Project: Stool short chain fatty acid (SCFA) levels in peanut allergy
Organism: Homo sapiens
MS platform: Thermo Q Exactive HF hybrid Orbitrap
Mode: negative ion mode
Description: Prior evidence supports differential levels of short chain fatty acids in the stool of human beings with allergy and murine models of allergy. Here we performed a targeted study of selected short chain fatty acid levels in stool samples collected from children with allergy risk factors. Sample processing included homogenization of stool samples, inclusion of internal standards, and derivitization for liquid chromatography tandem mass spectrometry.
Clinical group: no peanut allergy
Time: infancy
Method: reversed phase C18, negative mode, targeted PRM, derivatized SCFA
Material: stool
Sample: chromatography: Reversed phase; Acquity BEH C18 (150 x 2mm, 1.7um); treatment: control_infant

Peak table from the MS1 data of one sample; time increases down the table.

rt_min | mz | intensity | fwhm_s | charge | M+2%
10.72 | 366.9311 | 4.9e3 | 17 | - | -
10.72 | 294.1351 | 6.6e3 | 2 | - | -
10.72 | 397.0908 | 6.5e3 | 2 | - | -
10.72 | 366.8879 | 4.9e3 | 10 | - | -
10.72 | 174.9140 | 2.0e4 | 22 | - | -
10.72 | 483.2970 | 5.7e3 | 1 | - | -
10.73 | 234.1581 | 5.8e3 | 15 | - | -
10.73 | 445.8320 | 5.2e3 | 22 | - | -
10.74 | 323.9385 | 4.8e3 | 6 | - | -
10.74 | 339.9119 | 8.0e3 | 14 | - | -
10.74 | 366.1442 | 6.2e3 | 22 | - | -
10.74 | 300.9194 | 5.6e3 | 12 | - | -
10.74 | 276.9224 | 5.2e3 | 4 | - | -
10.74 | 184.8951 | 4.9e3 | 16 | - | -
10.75 | 286.0967 | 1.2e4 | 3 | - | -
10.75 | 329.0643 | 9.2e3 | 2 | - | -
10.75 | 313.1157 | 1.4e4 | 3 | - | -
10.75 | 416.1662 | 6.6e3 | 3 | - | -
10.75 | 210.9368 | 5.4e3 | 8 | - | -
10.75 | 296.1254 | 5.0e3 | 2 | - | -
10.76 | 315.1815 | 8.0e3 | 3 | - | -
10.76 | 370.1604 | 6.0e3 | 3 | - | -
10.77 | 167.8360 | 5.5e3 | 6 | - | -
10.78 | 403.1184 | 5.4e3 | 2 | - | -
10.78 | 413.1473 | 2.9e4 | 3 | 1 | -
10.78 | 430.1373 | 1.2e4 | 2 | - | -
10.78 | 405.8769 | 6.1e3 | 22 | - | -
10.78 | 171.0193 | 5.6e3 | 5 | - | -
10.79 | 367.1416 | 1.7e4 | 3 | - | -
10.79 | 363.8763 | 5.4e3 | 45 | - | -
10.79 | 262.8514 | 5.3e3 | 49 | - | -
10.79 | 352.8725 | 4.8e3 | 12 | - | -
10.79 | 232.9980 | 4.8e3 | 10 | - | -
10.79 | 482.2052 | 2.8e4 | 3 | 1 | -
10.79 | 436.1998 | 1.0e4 | 2 | - | -
10.79 | 272.9545 | 5.4e3 | 8 | - | -
10.80 | 389.1301 | 9.2e3 | 3 | - | -
10.80 | 362.1110 | 5.2e3 | 3 | - | -
10.80 | 372.1397 | 1.3e4 | 3 | - | -
10.80 | 326.1341 | 1.0e4 | 3 | - | -
10.81 | 179.8917 | 5.1e3 | 10 | - | -
10.81 | 242.1761 | 4.9e3 | 3 | - | -
10.82 | 189.9206 | 1.9e4 | 12 | - | -
10.82 | 174.9152 | 1.7e4 | 1 | - | -
10.82 | 235.8630 | 1.2e4 | 1 | - | -
10.82 | 239.1288 | 5.1e3 | 20 | - | -
10.83 | 359.0922 | 3.1e4 | 2 | 1 | 30
10.83 | 354.9577 | 6.3e3 | 29 | - | -
10.84 | 167.8360 | 5.7e3 | 6 | - | -
10.84 | 272.9445 | 5.6e3 | 10 | - | -
10.84 | 272.0448 | 1.7e4 | 3 | - | -
10.84 | 266.9480 | 1.3e4 | 4 | - | -
10.84 | 237.9448 | 1.1e4 | 3 | - | -
10.84 | 188.0348 | 8.1e3 | 6 | - | -
10.84 | 194.9054 | 5.3e3 | 7 | - | -
10.84 | 257.8193 | 5.1e3 | 9 | - | -
10.84 | 343.0800 | 1.7e4 | 3 | - | -
10.84 | 299.0636 | 1.5e4 | 3 | - | -
10.84 | 323.9933 | 7.5e3 | 3 | - | -
10.84 | 274.0418 | 6.1e3 | 2 | - | -
10.84 | 347.1001 | 5.9e3 | 2 | - | -
10.85 | 187.1334 | 1.6e4 | 5 | - | -
10.85 | 237.0710 | 1.7e4 | 3 | - | -
10.85 | 199.8992 | 6.5e3 | 9 | - | -
10.86 | 339.9086 | 5.8e3 | 7 | - | -
10.86 | 196.9465 | 7.5e3 | 17 | - | -
10.86 | 236.8575 | 5.3e3 | 2 | - | -
10.87 | 356.2295 | 1.0e4 | 3 | - | -
10.87 | 305.1188 | 8.3e3 | 2 | - | -
10.87 | 314.1109 | 7.2e3 | 3 | - | -
10.87 | 221.9499 | 5.2e3 | 4 | - | -
10.87 | 341.1298 | 1.2e4 | 3 | - | -
10.87 | 351.1243 | 9.7e3 | 2 | - | -
10.88 | 303.1466 | 6.5e3 | 3 | - | -
10.88 | 278.1340 | 2.4e4 | 3 | - | -
10.88 | 324.1397 | 2.3e4 | 3 | - | -
10.88 | 358.2453 | 6.7e3 | 3 | - | -
10.88 | 493.0977 | 6.2e3 | 2 | - | -
10.88 | 199.8981 | 5.5e3 | 17 | - | -
10.88 | 283.9471 | 5.3e3 | 19 | - | -
10.90 | 205.9355 | 3.1e4 | 4 | - | -
10.90 | 481.0428 | 7.5e3 | 2 | - | -
10.90 | 436.1996 | 7.4e3 | 3 | - | -
10.90 | 358.8614 | 5.8e3 | 5 | - | -
10.91 | 321.1208 | 7.9e3 | 3 | - | -
10.91 | 172.9819 | 4.8e3 | 7 | - | -
10.91 | 275.1154 | 8.3e3 | 2 | - | -
10.91 | 215.0096 | 1.5e4 | 1 | - | -
10.92 | 265.1424 | 2.1e4 | 3 | - | -
10.93 | 294.0736 | 2.0e4 | 3 | - | -
10.93 | 388.8592 | 5.4e3 | 6 | - | -
10.93 | 441.8931 | 5.2e3 | 3 | - | -
10.93 | 333.1301 | 5.5e3 | 2 | - | -
10.94 | 397.2060 | 4.9e3 | 5 | - | -
10.94 | 333.1366 | 8.8e3 | 3 | - | -
10.94 | 255.1603 | 5.2e3 | 3 | - | -
10.95 | 297.0475 | 7.9e3 | 2 | - | -
10.96 | 437.2914 | 2.1e4 | 3 | - | -
10.96 | 269.0531 | 1.1e4 | 3 | - | -
10.96 | 361.0637 | 1.0e4 | 3 | - | -
10.97 | 459.2736 | 5.3e3 | 2 | - | -
